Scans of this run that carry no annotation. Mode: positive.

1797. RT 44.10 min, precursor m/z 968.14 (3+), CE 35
mz,intensity
745.39,34
846.82,69
860.51,27
869.75,53
875.97,140
930.37,28
946.29,29
949.68,31
950.78,104
951.82,27
1058.04,30
1139.70,66
1161.17,27
1218.88,30
1261.06,35
1264.97,27
1269.93,999
1271.09,42
1304.29,34
1304.91,39
1313.42,632
1314.23,35

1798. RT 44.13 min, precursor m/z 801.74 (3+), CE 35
mz,intensity
469.36,201
548.08,124
580.44,53
597.32,112
604.39,81
724.06,190
732.96,59
790.18,70
895.41,68
904.02,172
939.54,168
959.25,82
967.98,278
968.64,139
1032.75,48
1041.72,238
1094.58,45
1106.01,64
1106.74,92
1114.75,50
1115.35,999
1196.62,71

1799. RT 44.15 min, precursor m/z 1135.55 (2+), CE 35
mz,intensity
617.42,30
625.36,31
856.46,31
867.48,26
992.04,66
996.55,24
1000.99,999
1001.99,25
1050.62,117
1090.77,28
1099.63,36
1109.89,24
1114.74,44
1116.71,72
1117.61,61
1118.48,52
1119.27,31
1258.64,86
1414.70,102
1485.75,40
1653.96,237
1740.95,54

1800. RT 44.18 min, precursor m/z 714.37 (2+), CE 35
mz,intensity
325.17,235
338.15,200
525.34,151
538.45,295
601.26,323
651.43,140
672.45,238
685.49,615
696.15,241
696.82,284
704.72,164
705.37,166
743.36,182
756.47,367
758.49,138
903.50,999
932.56,405
1032.63,764
1033.63,170
1045.72,178
1103.60,645
1216.65,351

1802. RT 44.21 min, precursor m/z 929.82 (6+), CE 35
mz,intensity
758.54,768
770.06,320
853.97,349
858.52,798
882.42,375
896.61,357
903.45,684
907.08,999
910.93,356
915.47,384
918.30,311
960.77,464
972.91,308
998.82,660
1110.54,458
1133.50,451
1138.28,694
1144.70,656
1161.65,303
1181.91,359
1200.79,349
1205.29,949

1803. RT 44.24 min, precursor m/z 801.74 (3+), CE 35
mz,intensity
469.31,164
547.78,88
580.34,47
597.39,104
604.51,69
632.98,50
676.56,40
723.91,142
733.07,61
790.14,55
895.57,42
904.16,185
939.58,144
959.27,57
967.96,231
968.65,126
1032.86,42
1041.74,172
1105.99,56
1106.74,81
1115.33,999
1196.69,53

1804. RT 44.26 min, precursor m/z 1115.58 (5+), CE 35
mz,intensity
845.30,104
942.88,118
964.10,156
1056.25,241
1099.25,540
1100.09,460
1103.35,999
1159.52,111
1175.42,192
1184.13,123
1200.34,273
1213.06,225
1220.67,115
1228.63,141
1229.25,262
1257.32,248
1269.96,123
1285.77,239
1343.30,148
1344.00,175
1445.59,158
1446.56,119

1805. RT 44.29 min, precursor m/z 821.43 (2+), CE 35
mz,intensity
338.23,35
451.32,21
538.38,113
610.40,21
685.34,79
705.47,35
706.17,28
714.50,999
715.82,25
756.53,54
765.03,25
802.40,24
803.28,31
804.06,39
903.60,82
932.74,24
957.59,32
1032.66,89
1103.73,121
1104.66,46
1216.70,26
1427.76,54

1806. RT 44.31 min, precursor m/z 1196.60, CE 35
mz,intensity
452.40,38
469.30,28
693.48,46
710.53,999
825.43,27
922.56,29
1052.66,30
1121.72,37
1131.66,45
1154.10,50
1160.69,77
1161.68,97
1162.60,34
1164.50,32
1166.75,32
1167.72,35
1172.96,35
1174.99,38
1177.86,112
1178.77,490
1179.73,507
1182.91,34

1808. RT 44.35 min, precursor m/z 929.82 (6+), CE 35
mz,intensity
758.49,759
770.29,274
854.04,387
858.53,609
882.21,427
899.97,385
903.41,587
907.00,999
910.90,350
915.14,306
960.84,474
998.91,613
1037.94,269
1110.72,306
1133.80,400
1138.30,637
1144.31,592
1161.69,432
1181.88,464
1200.73,470
1205.13,819
1220.35,273

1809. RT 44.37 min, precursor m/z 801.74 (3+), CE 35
mz,intensity
322.27,56
469.30,211
547.98,133
580.27,42
597.40,91
604.52,82
632.84,44
676.49,42
723.99,169
732.87,57
825.53,45
895.27,72
904.08,152
935.27,71
939.58,149
959.19,79
968.20,369
1033.25,41
1041.77,261
1106.43,159
1115.26,999
1196.62,64

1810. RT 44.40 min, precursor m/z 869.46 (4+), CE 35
mz,intensity
718.90,141
773.48,365
791.13,358
844.61,195
849.63,124
853.69,181
893.50,156
930.06,107
930.81,173
935.85,165
936.48,421
951.62,160
957.90,100
973.35,390
979.01,994
1002.44,107
1016.82,776
1033.01,112
1048.63,103
1054.33,999
1055.07,227
1091.27,100

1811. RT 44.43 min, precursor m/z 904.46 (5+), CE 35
mz,intensity
854.06,306
854.85,338
858.97,819
871.16,240
875.35,318
875.97,306
878.20,284
882.62,951
886.71,234
887.50,282
968.78,327
975.62,739
1001.48,329
1034.20,262
1062.34,427
1090.45,999
1091.32,351
1094.42,286
1111.06,546
1138.59,825
1144.47,775
1145.10,347

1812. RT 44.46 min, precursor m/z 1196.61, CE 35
mz,intensity
693.43,64
710.58,980
840.58,60
1004.63,80
1022.49,66
1052.43,82
1121.49,79
1143.31,97
1148.77,96
1153.86,93
1154.95,151
1156.94,70
1160.38,60
1161.78,173
1166.60,114
1168.87,90
1172.05,103
1174.22,65
1176.40,158
1177.76,139
1178.78,999
1179.80,435

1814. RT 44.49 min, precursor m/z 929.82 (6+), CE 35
mz,intensity
758.43,537
853.90,239
858.55,391
882.13,235
896.67,265
899.99,214
903.58,476
907.06,999
910.90,240
915.36,276
960.67,458
972.88,225
998.92,317
1110.55,247
1133.55,408
1138.34,503
1144.36,493
1161.77,365
1182.01,282
1183.38,228
1200.78,453
1205.21,524

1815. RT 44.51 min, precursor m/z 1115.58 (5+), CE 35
mz,intensity
942.96,145
958.91,165
964.68,154
1043.52,126
1056.31,200
1099.10,314
1100.00,573
1103.38,999
1175.57,237
1184.11,129
1200.54,188
1213.10,166
1228.70,154
1229.33,262
1257.38,302
1285.87,140
1329.83,113
1334.58,122
1343.41,164
1344.08,140
1445.59,152
1446.41,137

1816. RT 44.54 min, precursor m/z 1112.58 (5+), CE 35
mz,intensity
836.80,234
932.60,276
951.53,288
959.04,553
1045.69,314
1049.85,220
1053.34,671
1143.27,225
1171.28,286
1171.96,356
1196.41,565
1201.82,464
1220.87,305
1224.53,363
1225.36,999
1253.24,346
1282.23,385
1334.60,213
1343.22,215
1344.08,334
1437.60,383
1438.69,300

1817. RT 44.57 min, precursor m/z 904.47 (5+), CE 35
mz,intensity
854.15,594
858.50,716
874.22,240
875.36,376
878.00,223
882.16,677
882.99,219
886.71,459
887.69,276
888.98,236
892.35,247
968.60,272
972.87,234
975.66,337
1033.71,241
1062.11,286
1089.84,294
1090.63,999
1094.14,477
1110.71,383
1138.55,864
1144.44,737

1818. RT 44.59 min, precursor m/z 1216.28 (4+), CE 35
mz,intensity
845.46,333
903.50,271
1079.08,324
1115.27,338
1151.01,435
1151.98,349
1161.48,309
1198.41,999
1199.50,406
1281.89,275
1333.70,302
1353.54,288
1354.16,301
1390.77,551
1428.42,376
1434.14,267
1437.91,311
1447.08,261
1484.66,277
1523.93,333
1586.40,263
1717.14,437

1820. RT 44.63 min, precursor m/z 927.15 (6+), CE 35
mz,intensity
780.32,410
853.90,237
858.46,791
896.31,316
900.16,667
900.77,241
903.77,999
904.40,357
911.11,416
912.58,447
968.31,624
989.56,244
990.74,418
1001.18,238
1110.56,502
1129.60,393
1138.28,286
1144.12,489
1179.12,381
1181.83,470
1196.81,351
1201.19,819

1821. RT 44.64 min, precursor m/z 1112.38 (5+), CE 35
mz,intensity
836.87,216
932.49,266
951.44,301
958.69,249
959.31,418
1045.67,307
1053.02,393
1171.51,574
1195.98,229
1196.70,421
1201.63,357
1220.70,346
1224.46,231
1225.19,999
1253.16,367
1258.48,275
1281.80,435
1331.98,238
1334.63,225
1343.63,402
1437.28,211
1438.10,444

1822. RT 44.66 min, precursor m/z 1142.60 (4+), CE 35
mz,intensity
758.49,141
836.88,183
845.52,163
932.61,321
951.13,170
951.93,184
953.65,137
958.74,201
1008.72,138
1035.65,140
1045.62,312
1201.78,297
1202.94,208
1212.77,166
1213.53,173
1251.10,149
1258.93,213
1288.77,185
1338.05,190
1429.06,257
1437.62,999
1438.52,338

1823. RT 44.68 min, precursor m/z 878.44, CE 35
mz,intensity
551.32,130
579.34,72
650.38,89
651.35,80
664.52,100
666.40,76
692.42,112
747.41,69
761.51,161
763.51,81
764.68,79
765.53,552
779.49,163
832.78,76
833.54,160
843.48,169
849.92,152
850.56,569
859.94,287
860.73,999
861.56,901
863.89,68

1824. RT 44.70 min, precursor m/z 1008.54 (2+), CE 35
mz,intensity
714.60,90
758.64,256
780.27,136
827.54,82
836.73,999
845.48,265
932.59,681
933.66,118
942.36,185
951.11,907
951.81,284
971.48,518
990.64,119
991.30,243
1045.61,668
1046.63,94
1084.56,311
1171.73,123
1201.80,625
1240.58,139
1314.79,247
1427.94,105

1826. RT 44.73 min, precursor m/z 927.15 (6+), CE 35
mz,intensity
758.48,321
762.26,247
780.21,407
853.96,252
858.60,427
882.18,283
896.60,251
900.25,445
903.87,799
968.28,443
972.92,381
996.53,273
1000.99,262
1110.69,334
1129.54,311
1138.50,358
1144.24,380
1157.76,291
1182.03,329
1196.72,313
1201.25,999
1296.71,317

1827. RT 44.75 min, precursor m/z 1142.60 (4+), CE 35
mz,intensity
836.74,225
932.50,305
951.25,261
953.38,157
958.72,208
959.36,165
998.61,202
1008.41,163
1045.56,305
1110.87,205
1175.38,180
1201.69,408
1202.67,180
1213.16,212
1250.96,164
1258.56,179
1259.51,151
1332.18,205
1337.79,159
1429.10,236
1437.62,999
1438.56,409

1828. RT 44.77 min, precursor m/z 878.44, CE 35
mz,intensity
551.22,115
650.43,95
651.46,79
664.35,156
666.26,83
692.42,93
747.41,74
761.58,138
763.57,96
764.70,116
765.50,645
779.36,154
832.62,86
833.46,193
842.67,80
843.53,162
849.94,174
850.58,609
859.86,215
860.67,999
861.49,945
863.97,75

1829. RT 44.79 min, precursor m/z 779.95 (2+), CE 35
mz,intensity
480.26,149
514.37,304
551.34,250
601.51,256
627.43,215
658.12,286
664.51,198
666.45,225
714.72,119
734.42,136
744.39,168
751.50,348
758.43,290
761.43,609
762.33,999
763.46,190
771.02,125
845.46,169
932.59,664
933.65,134
1045.66,499
1046.78,124

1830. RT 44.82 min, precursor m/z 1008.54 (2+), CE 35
mz,intensity
714.76,180
758.44,359
779.98,164
827.74,191
836.62,999
837.30,599
845.55,387
932.55,860
933.57,325
942.48,251
951.12,995
951.85,761
971.55,588
991.29,316
1045.65,725
1046.72,263
1084.62,351
1171.70,225
1201.79,855
1202.81,280
1240.76,171
1314.84,325

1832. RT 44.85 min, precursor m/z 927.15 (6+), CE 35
mz,intensity
758.47,242
780.18,334
853.94,358
858.53,409
882.26,428
896.82,205
900.27,354
903.96,999
957.54,209
968.30,265
972.83,309
990.95,256
1008.56,228
1110.53,256
1129.57,418
1138.29,402
1144.15,386
1157.65,437
1179.40,382
1196.70,267
1201.40,739
1296.61,176

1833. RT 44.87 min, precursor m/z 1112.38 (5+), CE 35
mz,intensity
932.67,190
951.46,185
953.29,293
958.88,384
1045.66,217
1053.33,382
1143.23,194
1171.21,248
1171.82,247
1196.05,389
1196.75,200
1201.75,287
1220.65,253
1225.09,999
1253.33,373
1258.90,236
1277.54,164
1281.88,381
1334.97,154
1343.61,305
1344.51,168
1437.61,398

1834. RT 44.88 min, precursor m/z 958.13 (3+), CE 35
mz,intensity
534.36,503
736.01,585
771.54,276
889.86,405
903.90,275
927.53,388
929.52,542
939.89,999
940.77,395
941.71,426
985.65,415
1113.80,445
1130.34,604
1139.60,359
1158.71,833
1169.42,282
1189.96,344
1250.27,289
1276.02,321
1349.65,328
1402.68,668
1470.83,374

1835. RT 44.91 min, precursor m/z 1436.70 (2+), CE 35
mz,intensity
1102.64,89
1217.69,137
1313.49,69
1330.23,66
1331.06,51
1331.77,72
1366.56,53
1367.69,68
1384.84,104
1385.71,166
1402.71,257
1403.80,69
1419.58,62
1470.83,999
1471.81,206
1541.86,247
1543.00,62
1612.87,105
1655.74,66
1727.06,86
1857.95,68
1987.00,108

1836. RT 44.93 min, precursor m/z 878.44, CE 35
mz,intensity
480.35,70
551.31,158
650.42,85
664.50,131
666.24,74
692.54,98
747.46,66
749.31,70
761.43,130
762.56,80
763.51,79
764.73,134
765.48,526
779.36,165
832.75,77
833.52,193
842.32,80
843.46,198
850.42,749
859.93,295
860.65,866
861.52,999

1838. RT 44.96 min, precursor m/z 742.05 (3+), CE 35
mz,intensity
383.25,29
411.15,45
429.07,41
560.27,24
648.06,38
674.29,19
680.32,340
688.36,18
712.71,108
722.30,18
730.42,37
768.95,86
769.61,77
824.01,17
824.70,47
833.31,290
898.25,61
898.89,999
954.73,21
963.41,584
1019.90,327
1077.38,26

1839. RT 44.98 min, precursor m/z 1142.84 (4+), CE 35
mz,intensity
758.52,248
836.81,248
932.50,287
951.28,270
959.17,363
1008.54,405
1045.64,342
1110.96,215
1124.82,195
1126.85,268
1169.57,193
1201.76,419
1213.35,250
1251.49,214
1258.85,186
1265.29,213
1332.09,195
1428.69,237
1429.61,241
1437.25,390
1438.03,999
1438.92,260

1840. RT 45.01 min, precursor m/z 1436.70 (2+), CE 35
mz,intensity
760.78,49
989.46,54
1102.59,55
1217.63,109
1313.79,39
1314.72,43
1321.73,70
1329.91,40
1331.40,77
1374.64,39
1384.18,54
1384.90,114
1385.61,125
1402.53,291
1417.91,80
1419.07,97
1470.82,999
1541.95,226
1655.85,44
1726.99,76
1857.86,85
1987.02,165

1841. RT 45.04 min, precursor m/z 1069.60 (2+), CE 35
mz,intensity
486.20,29
504.36,34
575.38,20
646.44,31
793.42,55
811.56,48
818.28,999
883.41,21
884.11,27
934.36,30
935.13,24
952.82,20
954.01,23
958.94,18
962.88,49
1051.57,25
1052.29,38
1327.86,193
1328.93,68
1538.02,25
1634.99,353
1635.97,202

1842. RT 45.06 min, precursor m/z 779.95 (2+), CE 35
mz,intensity
437.29,107
480.34,187
514.45,207
534.25,119
551.37,289
601.60,231
627.45,208
647.31,124
657.99,219
664.44,254
666.42,354
734.38,158
744.56,149
751.37,350
758.38,269
761.39,609
762.39,999
763.46,132
771.03,117
845.52,157
932.56,555
1045.66,345

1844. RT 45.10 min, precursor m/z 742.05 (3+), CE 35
mz,intensity
342.17,266
498.16,234
627.49,393
628.47,323
636.01,248
656.39,222
673.40,352
680.20,350
681.28,222
687.81,215
698.54,293
699.69,219
723.50,999
724.32,962
727.36,297
729.31,326
732.63,220
768.99,232
824.71,407
898.61,979
954.05,360
1019.35,421

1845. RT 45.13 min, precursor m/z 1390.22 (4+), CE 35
mz,intensity
932.46,361
951.41,467
1045.54,357
1201.57,629
1316.05,514
1343.25,437
1344.03,528
1438.02,999
1480.47,402
1481.09,329
1505.46,398
1506.42,386
1517.91,452
1523.76,374
1555.57,353
1561.19,856
1561.93,531
1594.22,369
1594.90,520
1633.33,527
1670.35,492
1767.08,394

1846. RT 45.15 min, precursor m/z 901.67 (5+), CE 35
mz,intensity
854.01,191
858.70,327
870.49,208
875.30,133
882.21,288
883.91,95
886.68,115
887.68,91
961.60,229
962.68,90
964.26,119
972.88,107
1001.26,138
1029.48,119
1034.01,156
1057.71,103
1062.11,400
1089.92,277
1090.53,999
1110.68,229
1138.44,239
1144.50,211

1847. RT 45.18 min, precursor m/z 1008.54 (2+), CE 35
mz,intensity
601.56,125
714.64,111
758.53,338
780.25,205
827.59,114
836.78,999
845.62,249
932.61,664
933.65,179
942.38,194
951.11,631
951.88,427
971.56,443
972.53,120
991.55,310
1045.61,552
1046.59,209
1084.55,277
1171.69,103
1201.77,537
1202.75,242
1314.84,182

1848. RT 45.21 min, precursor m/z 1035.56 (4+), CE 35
mz,intensity
758.51,334
836.77,396
932.66,604
951.75,469
953.51,546
958.89,999
959.51,585
1008.80,360
1017.68,436
1021.06,372
1022.23,337
1093.66,475
1110.73,334
1111.79,458
1116.32,517
1201.82,747
1248.83,335
1265.75,374
1287.87,335
1332.21,630
1437.73,629
1438.69,607

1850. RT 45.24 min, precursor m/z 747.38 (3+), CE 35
mz,intensity
648.16,85
673.64,88
685.03,53
685.75,966
712.46,141
713.07,86
720.73,55
726.28,73
735.73,162
768.97,88
769.65,60
824.34,67
833.30,229
906.13,85
906.82,999
907.66,132
961.96,76
962.73,85
971.27,629
972.19,80
1027.53,145
1028.22,186

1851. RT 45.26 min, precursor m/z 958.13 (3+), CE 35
mz,intensity
534.58,303
701.98,561
736.10,363
778.19,315
806.98,337
926.99,387
927.77,374
936.03,645
937.07,332
939.14,344
939.92,457
940.91,788
1051.56,341
1065.43,295
1111.55,282
1131.95,347
1143.67,529
1144.63,783
1158.50,999
1201.58,459
1349.35,276
1350.01,318

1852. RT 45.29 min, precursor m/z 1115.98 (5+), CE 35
mz,intensity
932.56,123
943.11,119
964.20,161
1045.72,121
1056.43,182
1098.85,128
1099.90,647
1103.43,999
1175.52,150
1177.54,134
1200.49,279
1201.53,168
1213.31,170
1228.96,262
1229.63,130
1257.21,150
1258.08,127
1285.94,184
1329.74,124
1334.86,140
1343.48,188
1446.19,125

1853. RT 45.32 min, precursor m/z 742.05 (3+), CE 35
mz,intensity
627.92,208
652.86,187
674.51,219
679.68,430
680.35,222
682.27,223
697.32,294
698.22,658
706.04,255
706.96,263
712.88,339
713.97,254
714.68,223
720.89,385
723.02,323
723.69,999
724.54,645
833.09,393
898.65,952
906.58,354
963.19,390
1019.58,317

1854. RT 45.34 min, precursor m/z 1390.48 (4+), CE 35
mz,intensity
836.82,351
932.50,386
951.35,516
1045.63,382
1201.67,807
1316.07,394
1334.63,280
1343.89,488
1437.67,620
1438.58,329
1475.03,384
1480.73,999
1505.46,315
1523.68,490
1543.48,375
1561.34,728
1580.27,270
1594.50,571
1632.52,276
1633.26,475
1670.08,311
1830.75,252

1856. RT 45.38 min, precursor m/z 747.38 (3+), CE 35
mz,intensity
383.25,45
648.01,76
685.67,814
712.69,217
717.94,43
720.49,51
724.17,63
726.32,66
735.77,146
769.02,89
769.73,55
824.30,80
833.22,268
874.81,49
906.86,999
907.70,84
939.47,42
962.27,113
971.33,541
972.23,58
1027.57,117
1028.35,114

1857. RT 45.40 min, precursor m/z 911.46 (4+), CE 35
mz,intensity
780.43,420
781.55,53
806.10,62
839.22,215
844.51,45
863.00,143
893.25,56
943.44,106
955.38,999
1057.45,63
1095.59,47
1111.64,80
1128.52,115
1152.08,107
1152.70,66
1208.62,247
1209.27,95
1258.40,199
1266.07,51
1293.92,100
1350.73,53
1432.59,90

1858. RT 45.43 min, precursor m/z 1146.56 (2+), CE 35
mz,intensity
495.39,392
594.33,240
693.41,229
808.46,644
907.55,500
1107.58,274
1126.67,160
1128.70,394
1130.90,317
1267.60,572
1268.73,170
1414.21,161
1414.96,252
1466.71,179
1501.78,395
1502.92,186
1588.72,999
1589.78,480
1780.69,183
1788.89,180
1797.74,252
1798.75,198

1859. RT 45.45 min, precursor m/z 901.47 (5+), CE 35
mz,intensity
839.78,91
846.28,74
853.94,181
858.61,284
870.20,137
875.33,158
878.40,73
882.24,305
883.39,86
889.23,97
961.51,254
968.62,86
1000.95,100
1033.89,219
1053.52,97
1057.81,81
1062.11,246
1090.38,999
1110.58,189
1132.57,75
1138.42,217
1144.60,184

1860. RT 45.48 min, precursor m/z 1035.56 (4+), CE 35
mz,intensity
836.66,186
861.75,266
870.34,264
932.56,291
951.43,410
953.56,294
959.32,951
1020.90,200
1022.95,291
1110.81,250
1116.42,240
1201.19,474
1201.89,999
1202.88,215
1247.77,206
1248.72,196
1249.91,247
1259.14,353
1265.74,276
1332.60,187
1437.68,239
1438.30,196

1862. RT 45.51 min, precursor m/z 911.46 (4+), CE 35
mz,intensity
719.92,46
780.36,467
781.42,46
806.15,94
839.29,218
862.86,164
875.67,45
893.15,48
898.40,66
943.49,79
955.39,999
1040.43,56
1057.52,102
1095.68,48
1111.55,95
1128.54,96
1152.30,216
1208.82,295
1258.40,192
1293.83,61
1350.75,47
1432.31,59

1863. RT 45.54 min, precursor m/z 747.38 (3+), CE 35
mz,intensity
244.29,263
332.49,282
529.78,266
561.28,266
603.67,509
628.89,441
633.48,280
653.15,260
678.86,360
686.03,270
702.29,826
719.61,525
723.81,303
726.14,568
728.70,580
729.75,963
738.17,702
824.16,466
857.11,259
906.69,999
970.06,320
1004.92,270

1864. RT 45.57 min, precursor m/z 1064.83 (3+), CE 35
mz,intensity
728.56,310
758.46,226
786.11,245
836.56,468
837.32,352
845.49,296
932.47,482
951.36,999
954.26,257
959.81,235
1010.55,471
1031.91,355
1034.53,444
1045.76,900
1046.62,464
1047.64,415
1179.99,430
1201.34,546
1201.99,847
1404.67,382
1622.77,309
1737.79,302

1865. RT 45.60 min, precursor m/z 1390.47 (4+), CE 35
mz,intensity
932.54,193
951.43,397
1045.68,195
1201.20,417
1202.12,999
1316.10,289
1343.90,322
1344.59,218
1437.71,351
1438.57,329
1480.50,252
1481.25,421
1506.44,283
1524.02,280
1556.27,270
1561.35,302
1562.19,342
1580.60,492
1594.37,250
1595.06,366
1633.09,364
1670.66,204

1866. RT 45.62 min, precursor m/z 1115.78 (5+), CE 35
mz,intensity
932.49,123
959.52,134
964.33,145
1045.70,180
1056.09,186
1096.31,130
1098.79,170
1099.83,826
1103.29,999
1167.84,123
1184.40,134
1200.19,193
1201.61,169
1202.85,117
1213.08,184
1224.64,123
1229.13,419
1257.42,187
1285.84,163
1343.25,150
1344.05,204
1445.95,132

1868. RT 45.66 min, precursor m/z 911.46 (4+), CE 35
mz,intensity
762.17,55
780.46,441
781.48,53
806.12,72
839.18,233
844.57,53
854.20,63
862.93,126
871.18,59
894.25,56
899.88,54
943.51,114
955.35,999
1057.58,96
1095.54,65
1111.57,108
1128.54,102
1152.31,159
1209.11,251
1258.44,205
1293.81,65
1432.39,101

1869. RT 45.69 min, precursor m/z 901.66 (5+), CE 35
mz,intensity
839.49,142
846.55,159
858.08,156
858.68,204
870.23,240
871.38,127
875.26,416
882.09,576
961.02,161
961.65,239
964.14,134
968.33,225
1001.08,327
1029.50,128
1033.72,230
1062.02,563
1090.30,999
1110.84,264
1132.82,154
1138.21,245
1144.29,298
1291.07,130

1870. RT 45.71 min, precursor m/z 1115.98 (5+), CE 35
mz,intensity
932.42,206
942.93,183
964.15,244
1045.69,183
1056.43,263
1094.47,191
1099.03,326
1099.80,810
1103.30,999
1159.57,167
1175.42,225
1200.22,337
1201.68,151
1212.93,238
1228.61,243
1229.31,160
1235.01,165
1257.44,213
1285.92,212
1343.20,170
1344.05,244
1446.13,210

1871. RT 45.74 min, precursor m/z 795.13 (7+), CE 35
mz,intensity
590.38,382
750.33,382
753.39,474
758.45,772
771.24,521
772.29,533
775.23,530
777.45,662
778.37,603
780.20,999
783.50,388
849.90,381
854.08,363
858.61,963
881.64,386
900.27,434
903.68,691
907.60,550
926.36,412
957.86,476
968.49,653
1144.39,387

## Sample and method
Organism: Homo sapiens
Instrument: Thermo LTQ XL
Material: sweat
Fraction: gel slice D
Method: gel loaded with 2ug_Protein
Treatment: exercise on treadmill
Sample: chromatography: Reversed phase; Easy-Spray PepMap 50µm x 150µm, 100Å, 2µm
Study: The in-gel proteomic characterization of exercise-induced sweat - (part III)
